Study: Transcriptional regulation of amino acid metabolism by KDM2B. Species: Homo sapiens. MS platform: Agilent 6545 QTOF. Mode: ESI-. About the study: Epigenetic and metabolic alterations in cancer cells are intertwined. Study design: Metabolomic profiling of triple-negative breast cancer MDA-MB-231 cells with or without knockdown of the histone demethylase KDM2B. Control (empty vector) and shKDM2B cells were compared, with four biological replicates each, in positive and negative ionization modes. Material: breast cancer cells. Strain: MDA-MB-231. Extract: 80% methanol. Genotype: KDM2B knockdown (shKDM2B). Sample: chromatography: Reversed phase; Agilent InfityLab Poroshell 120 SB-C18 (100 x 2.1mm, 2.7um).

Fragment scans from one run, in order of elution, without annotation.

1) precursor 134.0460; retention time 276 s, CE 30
67.2046;60,
72.9018;84,
107.0350;174,
134.0465;999

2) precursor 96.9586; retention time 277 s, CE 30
71.0305;23,
78.9574;992,
79.9556;41,
96.9584;999

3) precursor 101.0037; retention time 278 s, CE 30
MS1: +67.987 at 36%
57.0333;75,
66.9310;69,
101.0036;999

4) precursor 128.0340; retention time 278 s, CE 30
55.3203;223,
66.2364;282,
93.2538;230,
95.8230;235,
100.7384;221,
108.0974;241,
123.1884;277,
128.0345;999

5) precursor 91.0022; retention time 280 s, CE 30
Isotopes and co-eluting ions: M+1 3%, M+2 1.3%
71.2222;999,
76.1347;435,
82.8188;423

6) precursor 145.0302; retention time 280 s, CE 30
87.0244;163,
101.0036;136,
120.0154;55,
145.0301;999

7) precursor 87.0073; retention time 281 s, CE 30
54.8175;284,
72.9001;304,
80.0398;269,
85.1704;278,
87.0075;999

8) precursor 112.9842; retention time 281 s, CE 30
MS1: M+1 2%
68.9943;999,
112.9847;51

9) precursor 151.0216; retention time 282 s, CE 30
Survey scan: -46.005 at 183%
52.9313;76,
90.9691;77,
104.0196;178,
105.0158;999,
130.9910;266

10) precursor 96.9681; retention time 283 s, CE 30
78.9575;999,
79.9557;42

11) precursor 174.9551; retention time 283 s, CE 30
72.9917;21,
75.0075;20,
100.0068;133,
101.0037;255,
118.9650;81,
130.9430;76,
145.0288;77,
146.0258;122,
146.9594;999,
160.9759;23

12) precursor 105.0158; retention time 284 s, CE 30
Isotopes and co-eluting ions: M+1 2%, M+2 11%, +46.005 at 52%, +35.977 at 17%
60.0988;221,
69.3577;278,
71.3530;535,
72.9917;538,
73.7403;262,
105.0179;999

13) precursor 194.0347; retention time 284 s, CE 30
61.0087;346,
75.0075;82,
88.0075;294,
89.0034;999,
90.9321;324,
92.9277;668,
96.9684;96,
107.0308;82,
115.9194;88,
116.9993;409,
119.0141;197,
130.9910;964,
146.0259;230,
147.0083;93,
148.9186;137,
158.8450;679,
160.8423;121,
162.8376;479,
164.0371;171,
190.0040;131,
190.9991;342,
192.0197;109

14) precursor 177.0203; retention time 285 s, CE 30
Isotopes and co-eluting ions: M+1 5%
78.9574;90,
92.9939;38,
98.0230;28,
100.0070;119,
101.0037;999,
113.0008;42,
118.8984;37,
128.0345;39,
131.0139;65,
141.8673;180,
146.0261;126,
158.9248;39,
159.8773;20,
174.0091;27,
175.0042;234,
177.0194;84

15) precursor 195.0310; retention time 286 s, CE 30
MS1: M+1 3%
61.0088;69,
89.0036;161,
92.9277;75,
116.9986;63,
130.9912;149,
150.0558;22,
158.8450;23,
160.8405;999,
165.8920;33,
191.0001;50,
193.0154;53,
195.0302;49

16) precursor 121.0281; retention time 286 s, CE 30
50.2621;26,
56.8804;28,
71.6408;40,
121.0281;999

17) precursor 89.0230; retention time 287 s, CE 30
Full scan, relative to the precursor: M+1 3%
59.0125;41,
60.9916;33,
71.0123;38,
89.0225;999

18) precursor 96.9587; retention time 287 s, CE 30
78.9575;876,
79.9557;35,
96.9584;999

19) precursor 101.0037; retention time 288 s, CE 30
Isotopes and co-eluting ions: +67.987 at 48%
50.9657;63,
69.0318;70,
71.0623;59,
101.0036;999

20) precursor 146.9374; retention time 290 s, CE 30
50.9450;360,
87.0075;350,
87.9238;700,
101.0036;362,
102.9473;999,
103.9181;378,
130.0969;301

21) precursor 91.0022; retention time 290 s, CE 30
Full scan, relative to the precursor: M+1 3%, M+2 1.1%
58.8696;580,
71.2182;999

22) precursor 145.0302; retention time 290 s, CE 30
62.0548;49,
72.9007;66,
87.0244;197,
101.0036;133,
103.9181;43,
145.0301;999

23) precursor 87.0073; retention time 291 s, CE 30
72.8995;315,
76.6559;342,
87.0075;999

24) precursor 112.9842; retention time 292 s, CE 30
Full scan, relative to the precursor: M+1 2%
68.9943;999,
112.9847;45

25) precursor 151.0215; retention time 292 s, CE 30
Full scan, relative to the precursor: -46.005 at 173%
56.9713;75,
58.9485;79,
104.0196;141,
105.0158;999,
130.9924;202

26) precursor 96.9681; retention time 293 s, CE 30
78.9574;999,
79.9557;53

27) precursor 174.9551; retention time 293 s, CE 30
100.0069;120,
101.0036;234,
118.9649;74,
130.9431;55,
145.0287;52,
146.0258;92,
146.9593;999,
160.9759;32

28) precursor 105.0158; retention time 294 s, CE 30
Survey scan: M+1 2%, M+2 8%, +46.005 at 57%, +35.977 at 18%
72.0266;245,
72.9917;383,
83.0495;211,
105.0178;999

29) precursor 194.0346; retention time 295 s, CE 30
61.0088;539,
71.8818;162,
75.0075;93,
88.0075;351,
89.0034;912,
90.9321;327,
92.9273;595,
101.0036;104,
116.0023;159,
116.9982;495,
118.0313;131,
119.0141;141,
130.9909;999,
146.0259;196,
147.0100;118,
148.9186;116,
158.8450;731,
160.8404;94,
162.8380;561,
164.0351;257,
190.9991;432,
192.0197;149

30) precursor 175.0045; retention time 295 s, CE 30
100.0069;140,
101.0037;217,
118.9647;77,
130.9428;61,
145.0286;56,
146.0260;125,
146.9594;999

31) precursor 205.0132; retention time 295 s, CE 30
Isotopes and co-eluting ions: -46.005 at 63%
87.9238;52,
101.0036;46,
101.9226;26,
103.9191;36,
116.9274;38,
120.9903;32,
125.8718;308,
130.0164;131,
131.0123;206,
157.8619;358,
158.0109;426,
159.0082;999,
160.8404;140,
161.8488;239,
164.9958;44,
176.9704;64

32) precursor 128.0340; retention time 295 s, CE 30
69.1664;242,
72.9007;313,
73.7920;209,
82.4015;234,
86.5184;235,
108.4993;223,
128.0345;999

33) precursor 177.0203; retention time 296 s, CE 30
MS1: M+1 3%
78.9575;116,
92.9940;76,
100.0077;157,
101.0036;999,
102.0066;22,
113.0008;58,
116.9274;22,
118.8984;40,
131.0139;73,
133.0295;23,
141.8674;182,
146.0259;181,
158.9248;51,
159.8773;30,
160.8404;27,
174.0070;29,
175.0041;201,
177.0195;61

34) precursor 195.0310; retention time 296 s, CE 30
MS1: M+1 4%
61.0088;47,
89.0034;110,
92.9276;56,
116.9993;58,
130.9910;110,
160.8404;999,
165.8920;38,
190.9995;50,
193.0153;50,
195.0302;36

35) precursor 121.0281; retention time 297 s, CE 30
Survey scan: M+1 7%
71.6420;60,
109.8955;29,
121.0281;999

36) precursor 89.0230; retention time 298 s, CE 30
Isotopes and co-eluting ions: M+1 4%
59.0125;43,
60.9916;25,
87.0067;20,
89.0233;999

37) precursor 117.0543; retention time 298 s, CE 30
71.0486;999,
73.0277;539,
99.9244;274,
117.0546;815

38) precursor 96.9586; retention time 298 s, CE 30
71.2890;19,
78.9575;860,
79.9557;32,
96.9584;999

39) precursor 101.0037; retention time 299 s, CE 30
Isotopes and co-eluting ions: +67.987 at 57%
53.9082;76,
57.0329;79,
65.0132;81,
101.0036;999

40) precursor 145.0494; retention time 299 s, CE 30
65.0654;363,
71.0305;999,
83.0488;492,
86.0282;315,
87.0244;639,
101.0036;981

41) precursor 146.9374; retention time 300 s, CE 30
65.4896;286,
65.6790;347,
71.1818;612,
78.0274;330,
87.9238;451,
102.9473;999

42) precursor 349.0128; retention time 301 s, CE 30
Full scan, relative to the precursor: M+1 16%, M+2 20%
87.9238;35,
103.9192;83,
104.9271;24,
127.9425;42,
129.9591;21,
171.9334;45,
173.9504;21,
188.0150;26,
213.0104;115,
258.0180;28,
259.0192;999,
260.0180;94,
275.0142;69,
303.0079;170,
304.0119;21,
321.0186;60

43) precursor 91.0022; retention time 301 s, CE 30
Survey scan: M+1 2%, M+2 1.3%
55.4685;999,
74.1831;886,
84.8507;948

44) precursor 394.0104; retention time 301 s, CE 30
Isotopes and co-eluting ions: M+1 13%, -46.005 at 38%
59.8547;183,
63.7206;199,
71.4875;267,
87.5566;185,
102.2308;200,
103.9190;999,
129.3430;191,
144.6582;225

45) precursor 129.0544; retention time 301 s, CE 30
65.0425;999,
78.9288;886,
93.8883;983,
107.0350;992

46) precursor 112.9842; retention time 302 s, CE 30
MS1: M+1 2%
68.9943;999,
112.9836;55

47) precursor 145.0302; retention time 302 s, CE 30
83.0487;516,
87.0244;294,
101.0594;666,
105.0935;67,
145.0299;999

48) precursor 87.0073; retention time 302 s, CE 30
55.6074;251,
67.6990;193,
70.8684;783,
87.0074;999

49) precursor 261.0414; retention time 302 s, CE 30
101.0036;21,
129.0199;277,
130.0154;999,
131.0124;537,
181.0501;81,
203.0806;241,
217.0332;165,
218.0310;213,
219.0269;30,
242.0349;21,
243.0308;94,
244.0253;92,
261.0398;152

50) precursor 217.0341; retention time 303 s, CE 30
86.0085;73,
87.0052;43,
88.0389;29,
101.0036;34,
112.9837;39,
127.8697;69,
159.8581;76,
165.9974;25,
199.0224;24,
200.0195;29,
217.0330;999

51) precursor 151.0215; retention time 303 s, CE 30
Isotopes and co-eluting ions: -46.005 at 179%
65.0654;68,
92.9276;66,
104.0196;200,
105.0159;999,
130.9924;179

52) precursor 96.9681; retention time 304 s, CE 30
71.6310;22,
78.9574;999,
79.9558;58

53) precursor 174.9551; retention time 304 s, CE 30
100.0069;97,
101.0036;275,
118.9648;72,
130.9425;63,
145.0285;68,
146.0257;111,
146.9594;999,
147.9631;22

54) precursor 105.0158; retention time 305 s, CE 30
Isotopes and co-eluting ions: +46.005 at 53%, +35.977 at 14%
72.0254;326,
72.9917;277,
78.0353;182,
105.0182;999

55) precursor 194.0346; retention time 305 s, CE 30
60.0123;164,
61.0088;425,
74.0639;70,
86.1145;87,
88.0075;332,
89.0035;999,
90.9321;207,
92.9276;458,
116.0023;116,
116.9982;557,
119.0153;105,
130.9912;866,
146.0243;202,
148.9824;139,
158.8448;824,
160.8423;183,
162.8381;356,
164.0371;168,
190.0015;103,
190.9989;413,
192.0172;117

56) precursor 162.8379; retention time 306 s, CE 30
58.9927;38,
87.0244;22,
101.0036;18,
103.0196;43,
118.9905;181,
120.0441;20,
131.0123;24,
133.0295;40,
142.9911;45,
161.0263;23,
162.8381;999

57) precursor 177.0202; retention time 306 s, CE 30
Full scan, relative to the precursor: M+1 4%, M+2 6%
78.9573;91,
92.9947;68,
100.0076;143,
101.0035;999,
113.0008;89,
115.9194;24,
118.8984;39,
131.0142;73,
134.8942;21,
141.8672;178,
146.0257;132,
158.9248;40,
159.8773;41,
175.0041;202,
177.0193;98

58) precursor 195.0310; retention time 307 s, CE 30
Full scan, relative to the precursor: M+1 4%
61.0088;66,
88.0075;24,
89.0035;144,
92.9276;64,
116.9987;77,
130.9911;164,
158.8450;21,
160.8404;999,
165.8920;41,
190.9995;67,
193.0152;61,
195.0299;51

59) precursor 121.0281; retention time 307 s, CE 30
50.4329;21,
71.6420;45,
121.0282;999

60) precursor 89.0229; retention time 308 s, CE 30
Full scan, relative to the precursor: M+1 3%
59.0125;37,
60.9916;21,
70.8955;69,
71.0123;28,
89.0225;999

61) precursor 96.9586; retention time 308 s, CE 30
78.9575;841,
79.9557;30,
96.9584;999

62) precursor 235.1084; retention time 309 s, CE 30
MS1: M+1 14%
58.9931;45,
87.0553;999,
87.9238;227,
101.0036;22,
102.0037;45,
102.9998;320,
103.9191;500,
104.9271;53,
105.9344;36,
123.9454;51,
146.9373;263,
147.0439;381,
159.0084;32,
164.0713;139,
190.9265;56,
191.1193;71,
216.2436;23,
217.9975;39,
235.1084;907

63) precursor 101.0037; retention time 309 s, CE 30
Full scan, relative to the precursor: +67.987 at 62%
57.0333;97,
71.2901;144,
98.5247;98,
101.0037;999
